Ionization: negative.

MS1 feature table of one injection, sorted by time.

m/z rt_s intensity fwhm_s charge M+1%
853.321 2504 1.6e3 19 1 40
805.335 2507 9.9e3 19 1 45
675.327 2507 1.5e3 11 - -
773.437 2510 2.8e3 11 1 30
413.075 2510 1.7e3 193 - -
803.319 2513 2.0e3 19 1 51
406.062 2513 1.7e3 289 - -
263.129 2515 1.7e3 16 - -
825.379 2515 1.6e3 13 - -
1007.512 2521 4.1e3 13 1 52
485.240 2523 6.0e3 16 1 24
417.094 2526 2.3e3 355 - -
364.893 2526 1.6e3 342 - -
384.080 2526 1.5e3 353 - -
777.321 2532 5.5e3 16 1 41
569.077 2532 2.1e3 314 - -
350.099 2532 1.6e3 333 - -
835.360 2534 3.0e3 177 - -
350.918 2537 3.1e3 360 - -
675.326 2537 1.7e3 16 1 44
597.242 2539 1.9e3 13 - -
380.129 2542 7.1e3 362 - -
668.254 2542 1.8e3 308 - -
1094.546 2547 2.2e3 10 - -
1007.512 2549 9.6e3 13 1 45
491.287 2549 4.6e3 15 - -
867.333 2552 1.3e4 19 1 45
873.320 2552 1.3e4 14 1 37
821.327 2552 1.0e4 19 1 42
160.957 2552 7.9e3 128 - -
1025.303 2552 7.5e3 14 1 58
841.310 2552 5.8e3 14 1 43
643.279 2552 3.1e3 12 - -
402.668 2552 2.9e3 9 - -
1041.300 2552 2.3e3 12 - -
825.379 2552 2.2e3 12 - -
853.321 2552 1.9e3 17 - -
1043.293 2552 1.7e3 19 - -
631.299 2552 1.6e3 10 - -
673.255 2552 1.5e3 10 - -
281.071 2554 4.2e3 238 - -
304.113 2554 2.4e3 769 - -
803.318 2554 2.2e3 17 1 51
225.720 2554 2.1e3 17 - -
935.321 2554 1.8e3 19 - -
515.120 2556 1.2e4 21 1 26
699.134 2556 7.7e3 18 1 34
338.577 2556 4.8e3 18 2 35
745.140 2556 3.3e3 18 1 67
834.366 2556 2.2e3 356 - -
162.954 2559 5.8e3 90 - -
1051.295 2559 2.6e3 305 - -
713.129 2559 1.9e3 17 - -
897.123 2559 1.6e3 14 - -
591.059 2563 1.9e3 294 - -
1029.439 2565 4.2e3 8 - -
580.289 2565 3.2e3 25 - -
829.320 2565 2.0e3 18 - -
329.700 2565 1.8e3 352 - -
164.951 2567 1.6e3 8 - -
599.299 2568 4.8e3 9 - -
1052.283 2568 1.9e3 9 - -
1462.270 2572 1.2e4 10 3 138
160.956 2572 7.9e3 21 - -
1467.271 2572 4.7e3 14 - -
1469.938 2572 4.7e3 16 3 174
1467.600 2572 4.4e3 30 - -
727.651 2572 4.1e3 7 - -
675.322 2573 9.9e3 12 - -
563.234 2575 4.7e3 10 - -
577.286 2575 3.6e3 10 - -
395.111 2579 1.6e3 29 - -
1041.642 2580 3.3e3 232 - -
600.097 2584 1.8e3 9 - -
865.300 2591 5.5e3 825 - -
569.077 2591 2.6e3 797 - -
162.954 2593 5.0e3 82 - -
1473.620 2593 5.0e3 11 3 237
573.291 2595 8.8e3 13 - -
631.297 2599 9.8e3 14 1 44
697.214 2599 4.5e3 1602 - -
835.359 2599 2.7e3 48 1 65
221.963 2601 2.0e3 975 - -
222.956 2603 3.5e3 801 - -
483.224 2605 3.9e3 21 - -
1456.944 2605 2.3e3 11 - -
571.073 2605 1.6e3 38 - -
865.373 2607 1.5e3 13 - -
821.345 2609 2.5e3 13 - -
1462.949 2618 2.1e3 16 - -
551.227 2618 1.8e3 18 - -
426.135 2618 1.6e3 656 - -
248.961 2623 1.5e3 695 - -
989.445 2625 2.6e3 9 - -
675.324 2625 2.2e3 23 - -
677.152 2627 2.8e3 42 1 43
756.324 2627 2.3e3 14 - -
615.266 2627 1.7e3 27 - -
276.921 2630 2.3e3 797 - -
851.335 2630 1.7e3 12 - -
835.338 2632 8.1e3 14 1 48
719.350 2637 4.7e3 11 1 35
1136.667 2637 2.5e3 800 1 90
1213.680 2639 3.1e3 801 - -
1148.701 2639 2.8e3 800 - -
865.371 2641 3.6e3 11 1 33
631.297 2641 1.9e3 20 - -
577.287 2641 1.6e3 15 - -
207.060 2643 5.2e3 400 - -
1193.596 2643 2.4e3 13 - -
1178.433 2645 1.5e3 13 - -
867.296 2647 2.0e3 124 - -
174.052 2656 1.5e3 494 - -
865.374 2661 1.6e3 17 - -
539.251 2664 8.2e3 15 1 25
495.261 2664 3.1e3 15 1 35
607.239 2666 1.7e3 17 - -
242.944 2669 1.6e3 366 - -
1029.444 2673 5.4e3 15 1 53
673.253 2676 2.0e3 15 - -
701.305 2676 1.6e3 12 - -
827.395 2681 5.7e3 12 1 43
911.418 2686 2.3e3 15 - -
719.351 2686 1.8e3 22 - -
571.277 2689 6.1e3 18 1 32
637.249 2689 4.5e3 18 1 33
1077.442 2691 2.4e3 10 1 46
478.061 2694 2.3e3 797 - -
495.201 2698 4.7e3 28 1 23
962.459 2698 2.4e3 42 - -
761.326 2698 1.5e3 12 - -
349.106 2701 4.9e3 1327 - -
571.241 2708 4.2e3 16 - -
416.908 2711 2.6e3 743 - -
1050.299 2716 2.3e3 993 - -
160.957 2719 7.0e3 148 - -
1391.673 2719 2.2e3 10 1 56
827.396 2724 9.3e3 13 1 40
162.954 2727 4.6e3 95 - -
717.300 2729 3.1e3 16 1 34
865.375 2737 3.4e3 13 1 36
442.927 2737 2.1e3 721 - -
417.094 2742 2.2e3 797 1 12
613.252 2747 2.7e3 19 - -
1455.632 2747 1.5e3 50 - -
1138.534 2756 1.9e3 13 - -
867.391 2761 3.9e3 16 1 48
819.313 2763 6.2e3 18 1 45
803.318 2763 4.5e3 15 1 49
865.329 2763 2.4e3 15 1 36
615.304 2766 2.0e3 18 - -
483.225 2766 1.6e3 18 - -
681.277 2766 1.5e3 15 - -
659.295 2768 1.0e4 15 1 31
569.225 2768 2.6e3 18 1 27
527.251 2768 2.2e3 15 - -
278.918 2771 2.3e3 799 - -
628.313 2771 1.7e3 31 - -
663.326 2779 7.0e3 13 1 28
162.954 2779 4.6e3 60 - -
610.302 2779 4.1e3 42 1 28
867.391 2779 3.6e3 13 - -
649.368 2779 3.3e3 806 - -
661.159 2781 5.3e3 21 1 29
1193.607 2795 1.7e3 11 1 69
867.392 2806 1.3e4 14 1 48
438.932 2806 3.6e3 743 - -
935.380 2806 2.0e3 14 - -
524.245 2812 7.0e3 13 1 23
827.397 2829 3.7e3 12 1 42
742.383 2829 1.5e3 15 - -
867.392 2831 4.8e3 15 1 41
524.882 2845 1.6e3 690 - -
160.957 2856 6.5e3 35 - -
953.393 2856 1.7e3 13 - -
162.954 2858 4.4e3 40 - -
855.312 2858 1.7e3 10 - -
1167.514 2868 1.7e3 10 - -
1121.508 2871 2.1e3 13 - -
703.320 2889 6.5e3 12 1 30
867.390 2899 9.4e3 13 1 40
160.957 2901 6.3e3 15 - -
219.966 2901 2.5e3 127 - -
953.390 2904 4.7e3 20 1 36
281.071 2909 2.2e3 269 - -
613.252 2909 2.1e3 13 - -
356.935 2911 3.7e3 1225 - -
1320.660 2911 2.3e3 764 - -
280.983 2914 5.4e3 20 - -
344.979 2914 2.9e3 20 - -
673.418 2914 1.5e3 10 - -
727.385 2919 7.3e3 2228 - -
162.954 2929 4.6e3 89 - -
484.078 2929 3.4e3 818 - -
867.389 2933 2.8e3 13 1 37
448.117 2936 2.6e3 747 - -
479.206 2946 2.5e3 26 1 20
664.312 2949 1.8e3 82 - -
271.062 2952 2.5e3 21 - -
591.059 2957 1.9e3 791 - -
